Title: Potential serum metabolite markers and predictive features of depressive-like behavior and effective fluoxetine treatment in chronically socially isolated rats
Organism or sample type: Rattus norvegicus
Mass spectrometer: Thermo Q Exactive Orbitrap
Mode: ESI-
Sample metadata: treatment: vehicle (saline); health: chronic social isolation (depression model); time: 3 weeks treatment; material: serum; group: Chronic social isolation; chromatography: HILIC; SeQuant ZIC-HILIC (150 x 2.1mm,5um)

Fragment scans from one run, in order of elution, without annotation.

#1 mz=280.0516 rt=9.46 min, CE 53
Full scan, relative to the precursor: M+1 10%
major, 50-100%: m/z 91.975, 180.125
moderate, 15-50%: m/z 60.067, 66.984, 123.997

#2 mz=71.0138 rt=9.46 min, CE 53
major, 50-100%: m/z 71.014
minor, 0-15%: m/z 65.950

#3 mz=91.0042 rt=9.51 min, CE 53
major, 50-100%: m/z 52.448, 80.199

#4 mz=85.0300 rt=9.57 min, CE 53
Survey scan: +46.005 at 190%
major, 50-100%: m/z 55.019, 57.034, 85.030
moderate, 15-50%: m/z 54.551

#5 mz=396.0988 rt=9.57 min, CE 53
major, 50-100%: m/z 215.034, 216.037
moderate, 15-50%: m/z 69.009, 153.841, 269.855

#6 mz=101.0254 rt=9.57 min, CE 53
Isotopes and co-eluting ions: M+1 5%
major, 50-100%: m/z 59.014
moderate, 15-50%: m/z 55.806, 57.034, 58.498, 69.795, 73.030, 87.253, 88.605, 97.545

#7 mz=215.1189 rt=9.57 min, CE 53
major, 50-100%: m/z 67.310, 80.353, 85.587, 97.806, 100.159, 135.707

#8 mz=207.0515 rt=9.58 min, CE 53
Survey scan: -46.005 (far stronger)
major, 50-100%: m/z 78.059, 149.807, 151.021, 186.844, 190.006

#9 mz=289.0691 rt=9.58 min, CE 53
major, 50-100%: m/z 51.068, 69.078, 79.070, 203.236, 253.120, 265.923

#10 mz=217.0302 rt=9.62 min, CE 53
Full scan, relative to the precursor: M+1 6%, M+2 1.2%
major, 50-100%: m/z 217.030
moderate, 15-50%: m/z 53.266, 66.189, 77.259, 115.317

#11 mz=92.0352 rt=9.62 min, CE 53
major, 50-100%: m/z 92.035
minor, 0-15%: m/z 50.888, 50.926, 62.181, 62.349, 75.735, 77.925, 78.737

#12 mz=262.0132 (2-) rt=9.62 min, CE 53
major, 50-100%: m/z 79.958, 117.036, 269.046, 349.001
moderate, 15-50%: m/z 68.406, 71.814, 73.779, 75.458, 78.004, 90.129, 206.787, 363.916, 388.546, 407.006

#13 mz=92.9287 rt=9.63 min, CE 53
major, 50-100%: m/z 92.929
moderate, 15-50%: m/z 65.015
minor, 0-15%: m/z 50.805, 70.438, 80.744, 87.164

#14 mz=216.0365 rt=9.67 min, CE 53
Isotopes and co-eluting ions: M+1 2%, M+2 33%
major, 50-100%: m/z 216.037
moderate, 15-50%: m/z 60.017, 66.943, 100.876

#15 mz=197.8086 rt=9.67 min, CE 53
major, 50-100%: m/z 162.840, 197.809
moderate, 15-50%: m/z 160.843
minor, 0-15%: m/z 91.977

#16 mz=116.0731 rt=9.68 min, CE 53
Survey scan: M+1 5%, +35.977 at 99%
major, 50-100%: m/z 116.073
minor, 0-15%: m/z 52.466, 54.627, 55.915, 63.163, 71.436, 77.189, 96.137

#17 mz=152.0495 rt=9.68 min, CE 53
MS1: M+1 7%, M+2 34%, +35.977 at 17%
major, 50-100%: m/z 53.227, 55.648, 64.037, 68.172, 70.803, 73.364, 74.311, 74.379, 74.383, 91.976

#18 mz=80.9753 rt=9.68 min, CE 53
major, 50-100%: m/z 66.079, 69.918

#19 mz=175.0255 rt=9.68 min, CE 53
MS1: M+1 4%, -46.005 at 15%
major, 50-100%: m/z 87.009
moderate, 15-50%: m/z 71.891, 146.058

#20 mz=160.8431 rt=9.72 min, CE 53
major, 50-100%: m/z 160.843
minor, 0-15%: m/z 59.014, 71.014, 73.030, 85.030, 113.026

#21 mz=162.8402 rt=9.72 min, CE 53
major, 50-100%: m/z 162.840

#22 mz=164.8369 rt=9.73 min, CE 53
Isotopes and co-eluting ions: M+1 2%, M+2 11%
major, 50-100%: m/z 164.837
minor, 0-15%: m/z 79.958, 80.965, 91.976, 103.053, 106.982, 114.995, 151.898

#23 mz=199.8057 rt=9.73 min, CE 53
major, 50-100%: m/z 162.840, 164.837, 199.806
minor, 0-15%: m/z 139.977

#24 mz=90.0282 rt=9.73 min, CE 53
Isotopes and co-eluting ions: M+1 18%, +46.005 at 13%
major, 50-100%: m/z 90.029
minor, 0-15%: m/z 52.385

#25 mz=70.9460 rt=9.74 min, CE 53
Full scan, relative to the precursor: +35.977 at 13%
major, 50-100%: m/z 55.781, 57.080, 60.953, 67.911, 70.946

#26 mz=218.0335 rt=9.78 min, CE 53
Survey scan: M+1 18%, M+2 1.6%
major, 50-100%: m/z 55.974, 57.445, 68.393, 80.290, 89.487, 91.131, 91.974

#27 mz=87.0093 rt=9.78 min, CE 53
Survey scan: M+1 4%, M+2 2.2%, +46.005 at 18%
major, 50-100%: m/z 87.009
minor, 0-15%: m/z 55.027, 63.402, 72.993, 80.615

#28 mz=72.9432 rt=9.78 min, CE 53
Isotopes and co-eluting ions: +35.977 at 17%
major, 50-100%: m/z 72.943
moderate, 15-50%: m/z 56.625, 62.280

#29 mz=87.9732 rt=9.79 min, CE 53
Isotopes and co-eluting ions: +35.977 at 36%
major, 50-100%: m/z 70.946, 78.166

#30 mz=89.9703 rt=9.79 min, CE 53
major, 50-100%: m/z 58.160, 70.054, 78.417

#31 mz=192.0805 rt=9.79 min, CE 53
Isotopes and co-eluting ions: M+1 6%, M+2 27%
major, 50-100%: m/z 50.443, 51.423, 54.513, 63.307, 88.041, 95.622

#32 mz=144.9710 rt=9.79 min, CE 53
major, 50-100%: m/z 72.943
moderate, 15-50%: m/z 57.051, 57.691, 74.941, 85.327, 102.655

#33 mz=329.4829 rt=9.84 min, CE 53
major, 50-100%: m/z 70.946, 72.943, 77.018, 91.974, 198.822, 212.857
moderate, 15-50%: m/z 67.897

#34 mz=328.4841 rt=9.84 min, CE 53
major, 50-100%: m/z 69.057, 70.946, 116.104, 132.044, 275.078

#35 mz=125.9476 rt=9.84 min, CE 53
major, 50-100%: m/z 72.943, 74.910, 82.954, 85.546

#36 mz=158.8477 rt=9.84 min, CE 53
major, 50-100%: m/z 158.848
moderate, 15-50%: m/z 75.939, 104.924
minor, 0-15%: m/z 78.021

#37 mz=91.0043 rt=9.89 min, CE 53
major, 50-100%: m/z 52.863, 66.472, 69.742, 71.917, 78.032

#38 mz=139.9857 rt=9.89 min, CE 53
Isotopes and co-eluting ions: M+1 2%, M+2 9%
major, 50-100%: m/z 95.935
moderate, 15-50%: m/z 139.986
minor, 0-15%: m/z 63.962, 76.023, 93.872, 96.943

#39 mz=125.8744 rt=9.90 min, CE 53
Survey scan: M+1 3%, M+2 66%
major, 50-100%: m/z 125.874
moderate, 15-50%: m/z 50.150, 51.320, 57.384, 80.583, 91.974

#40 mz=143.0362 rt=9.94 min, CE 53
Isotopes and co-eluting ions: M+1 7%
major, 50-100%: m/z 71.014, 85.030
moderate, 15-50%: m/z 54.476, 60.244, 97.732, 108.117, 112.359

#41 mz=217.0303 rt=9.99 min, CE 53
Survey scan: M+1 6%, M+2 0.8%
major, 50-100%: m/z 50.308, 51.438, 72.308, 94.176, 131.457, 217.032

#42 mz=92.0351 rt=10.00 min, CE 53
major, 50-100%: m/z 92.035
minor, 0-15%: m/z 50.832, 60.515

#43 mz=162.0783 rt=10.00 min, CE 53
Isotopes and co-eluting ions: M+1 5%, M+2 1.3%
major, 50-100%: m/z 73.882, 91.975, 103.032, 116.934

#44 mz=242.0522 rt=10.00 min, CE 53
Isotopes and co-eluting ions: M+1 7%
major, 50-100%: m/z 61.988
moderate, 15-50%: m/z 55.820, 61.392, 76.320, 77.319, 78.185, 91.975, 117.635, 126.815

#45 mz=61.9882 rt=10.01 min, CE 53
major, 50-100%: m/z 61.988

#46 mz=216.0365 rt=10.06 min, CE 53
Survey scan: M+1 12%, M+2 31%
major, 50-100%: m/z 51.655, 52.604, 56.773, 56.865, 65.787, 68.274, 76.294, 110.283, 148.999, 154.793, 194.871

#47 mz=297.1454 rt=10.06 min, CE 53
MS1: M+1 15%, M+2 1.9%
major, 50-100%: m/z 180.068, 181.071
moderate, 15-50%: m/z 64.043, 171.188

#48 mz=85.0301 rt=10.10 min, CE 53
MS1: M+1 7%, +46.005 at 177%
major, 50-100%: m/z 55.019, 57.034, 85.030
minor, 0-15%: m/z 65.029

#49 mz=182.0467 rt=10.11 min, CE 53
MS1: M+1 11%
major, 50-100%: m/z 52.537, 55.712, 56.357, 114.736, 126.345, 131.584, 135.251, 146.447, 174.844

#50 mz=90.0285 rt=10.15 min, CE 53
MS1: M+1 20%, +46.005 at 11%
major, 50-100%: m/z 90.028
moderate, 15-50%: m/z 60.017
minor, 0-15%: m/z 59.014, 72.017, 73.997

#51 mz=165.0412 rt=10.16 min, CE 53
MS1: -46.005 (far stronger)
major, 50-100%: m/z 54.043, 69.629, 92.706, 120.568, 133.562

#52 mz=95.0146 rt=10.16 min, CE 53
major, 50-100%: m/z 67.019
moderate, 15-50%: m/z 95.014
minor, 0-15%: m/z 65.003, 82.892

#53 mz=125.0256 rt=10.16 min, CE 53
major, 50-100%: m/z 54.175, 69.035, 77.161, 97.031, 125.026
moderate, 15-50%: m/z 56.474, 76.136

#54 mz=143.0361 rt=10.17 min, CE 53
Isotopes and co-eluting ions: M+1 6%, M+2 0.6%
major, 50-100%: m/z 72.017, 75.109

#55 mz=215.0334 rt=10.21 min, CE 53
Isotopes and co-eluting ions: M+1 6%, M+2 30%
major, 50-100%: m/z 59.014, 66.503, 137.254, 194.645, 197.600, 215.035
moderate, 15-50%: m/z 53.843, 55.894, 58.722, 63.504, 67.378, 80.395

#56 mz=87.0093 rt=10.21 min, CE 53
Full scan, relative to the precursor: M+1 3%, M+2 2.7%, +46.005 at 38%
major, 50-100%: m/z 87.009
minor, 0-15%: m/z 52.189, 59.013, 59.218, 71.316, 72.993, 77.787, 81.748

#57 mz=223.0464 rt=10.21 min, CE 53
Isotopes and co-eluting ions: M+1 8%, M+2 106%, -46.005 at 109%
major, 50-100%: m/z 51.021, 62.988, 75.037, 91.976, 202.208

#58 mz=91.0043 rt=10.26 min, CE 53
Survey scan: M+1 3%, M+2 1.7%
major, 50-100%: m/z 59.294, 62.687, 67.586, 74.693, 75.560, 79.977, 87.357

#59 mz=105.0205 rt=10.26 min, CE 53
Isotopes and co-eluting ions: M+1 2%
major, 50-100%: m/z 72.993, 105.021
moderate, 15-50%: m/z 59.014, 75.009
minor, 0-15%: m/z 58.967

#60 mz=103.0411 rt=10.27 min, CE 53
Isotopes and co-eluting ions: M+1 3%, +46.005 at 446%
major, 50-100%: m/z 59.014, 103.041
moderate, 15-50%: m/z 57.035, 73.030

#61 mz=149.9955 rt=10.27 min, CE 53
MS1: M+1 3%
major, 50-100%: m/z 66.738, 85.936, 92.293, 122.002, 127.482, 149.995

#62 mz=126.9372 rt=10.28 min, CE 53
major, 50-100%: m/z 82.947
moderate, 15-50%: m/z 62.771, 77.420, 91.281, 120.635

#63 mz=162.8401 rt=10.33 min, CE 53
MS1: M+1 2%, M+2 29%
major, 50-100%: m/z 162.840
minor, 0-15%: m/z 52.506, 60.931, 90.009, 91.659
